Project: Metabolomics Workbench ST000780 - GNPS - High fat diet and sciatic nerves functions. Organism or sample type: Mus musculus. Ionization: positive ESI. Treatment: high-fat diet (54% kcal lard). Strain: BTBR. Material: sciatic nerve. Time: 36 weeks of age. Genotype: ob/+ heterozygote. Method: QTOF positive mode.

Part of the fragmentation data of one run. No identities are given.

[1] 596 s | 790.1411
184.074 56
185.078 8
492.505 5
605.549 100
772.754 10

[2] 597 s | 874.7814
100.113 5
184.074 38
185.077 7
689.642 100

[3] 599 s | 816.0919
184.073 100
549.486 4

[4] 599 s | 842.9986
543.440 12
545.454 22
547.474 6
569.456 24
571.471 12
573.488 10
575.504 100
577.516 11
601.521 8
603.537 4
825.698 15

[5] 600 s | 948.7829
449.359 2
465.396 3
491.371 5
493.387 21
503.410 6
504.420 2
505.426 4
507.364 2
509.384 2
533.419 2
601.517 6
603.534 22
679.576 4
748.645 2
761.653 2
763.667 6
785.665 4
791.658 2
792.670 6
802.691 1
803.699 8
948.785 100

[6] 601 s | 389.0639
116.969 31
134.979 5
195.037 100
371.055 16
389.065 5

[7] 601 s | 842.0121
184.071 100
250.245 14
569.453 16
569.470 22
571.468 25
575.500 57
575.535 22
630.003 11
832.829 13
833.511 7
838.430 26
842.020 20

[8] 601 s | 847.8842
546.457 9
547.465 28
548.473 58
549.478 84
550.482 68
551.491 17
552.494 14
572.473 10
573.482 31
574.487 65
575.493 100
576.497 88
577.508 17
578.511 15
600.505 14
601.510 31
602.513 36
603.524 11
604.525 12
662.618 5
812.705 8
830.721 58

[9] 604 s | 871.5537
261.222 8
262.225 5
263.237 9
264.241 4
311.259 4
337.275 7
571.471 33
572.474 45
573.484 100
574.487 95
575.501 43
576.504 51
597.486 24
598.490 41
599.500 78
600.503 85
601.519 17
602.520 30
836.718 18
853.725 10
854.726 93
868.962 8

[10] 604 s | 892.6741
263.236 2
571.463 6
572.472 9
573.483 14
574.482 17
575.390 3
575.503 11
576.501 13
577.516 5
593.515 3
597.475 3
597.506 2
598.492 10
599.500 13
600.500 16
601.519 4
602.516 7
619.524 5
836.716 3
854.714 4
875.762 4
892.683 100

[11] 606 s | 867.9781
88.076 12
263.238 7
559.466 30
561.484 100
563.499 7
563.795 8
564.813 16
573.485 59
573.507 15
575.499 12
578.523 8
587.501 98
589.523 9
592.522 9
594.519 8
599.500 54
601.520 14
601.537 9
611.878 14
808.585 9
858.744 9
864.903 8

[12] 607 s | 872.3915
184.074 20
261.221 5
263.236 5
571.469 9
572.473 24
573.484 61
574.489 100
575.496 93
576.504 51
577.507 34
597.486 13
598.489 36
599.498 54
600.505 59
601.510 48
602.521 15
603.526 16
837.722 8
854.727 26
855.732 66
869.958 4
